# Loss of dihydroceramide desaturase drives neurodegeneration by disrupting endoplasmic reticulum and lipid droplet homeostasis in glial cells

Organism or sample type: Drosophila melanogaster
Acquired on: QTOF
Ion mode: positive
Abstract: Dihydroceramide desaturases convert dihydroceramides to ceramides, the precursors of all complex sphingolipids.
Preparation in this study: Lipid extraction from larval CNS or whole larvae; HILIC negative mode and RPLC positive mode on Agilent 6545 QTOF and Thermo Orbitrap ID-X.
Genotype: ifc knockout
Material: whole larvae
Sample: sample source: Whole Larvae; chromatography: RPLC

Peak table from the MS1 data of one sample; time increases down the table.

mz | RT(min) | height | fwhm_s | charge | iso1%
82.913 | 11.40 | 1.6e3 | 38 | - | -
369.257 | 11.45 | 2.2e3 | 96 | - | -
681.650 | 11.47 | 1.4e3 | 6 | 1 | 53
227.207 | 11.48 | 1.4e3 | 54 | - | -
241.222 | 11.50 | 2.9e3 | 129 | - | -
401.342 | 11.52 | 2.1e3 | 7 | 1 | 34
458.421 | 11.53 | 2.6e3 | 7 | 1 | 32
266.244 | 11.58 | 1.8e3 | 77 | - | -
167.154 | 11.59 | 1.3e3 | 12 | - | -
368.425 | 11.61 | 4.2e3 | 160 | - | -
484.436 | 11.64 | 7.5e3 | 7 | 1 | 33
579.449 | 11.64 | 2.5e3 | 7 | 1 | 48
429.240 | 11.69 | 3.1e3 | 7 | 1 | 32
149.023 | 11.69 | 3.1e3 | 7 | - | -
664.511 | 11.69 | 2.5e3 | 22 | - | -
492.405 | 11.69 | 5.0e3 | 7 | 1 | 40
355.242 | 11.69 | 1.8e3 | 39 | - | -
391.284 | 11.70 | 6.8e3 | 8 | 1 | 39
413.266 | 11.70 | 5.6e3 | 8 | 1 | 37
395.331 | 11.70 | 1.3e3 | 9 | - | -
478.390 | 11.71 | 3.1e3 | 7 | - | -
665.012 | 11.72 | 1.7e3 | 24 | - | -
453.229 | 11.75 | 1.8e3 | 72 | - | -
636.460 | 11.76 | 3.7e3 | 7 | 1 | 56
606.413 | 11.79 | 1.8e3 | 8 | - | -
239.225 | 11.84 | 7.3e3 | 135 | - | -
567.380 | 11.92 | 1.7e3 | 7 | - | -
393.298 | 11.94 | 1.9e3 | 8 | - | -
123.090 | 11.94 | 2.1e3 | 105 | - | -
371.316 | 11.95 | 1.8e3 | 10 | - | -
90.977 | 11.96 | 1.6e3 | 24 | - | -
693.531 | 11.98 | 2.6e3 | 18 | - | -
439.213 | 12.01 | 2.1e3 | 57 | - | -
304.889 | 12.03 | 1.3e3 | 67 | - | -
694.033 | 12.04 | 2.2e3 | 14 | - | -
236.903 | 12.07 | 1.4e3 | 57 | - | -
606.413 | 12.08 | 1.9e3 | 10 | - | -
971.564 | 12.08 | 1.8e3 | 5 | 1 | 62
696.456 | 12.09 | 1.7e3 | 6 | - | -
493.423 | 12.09 | 1.7e3 | 6 | - | -
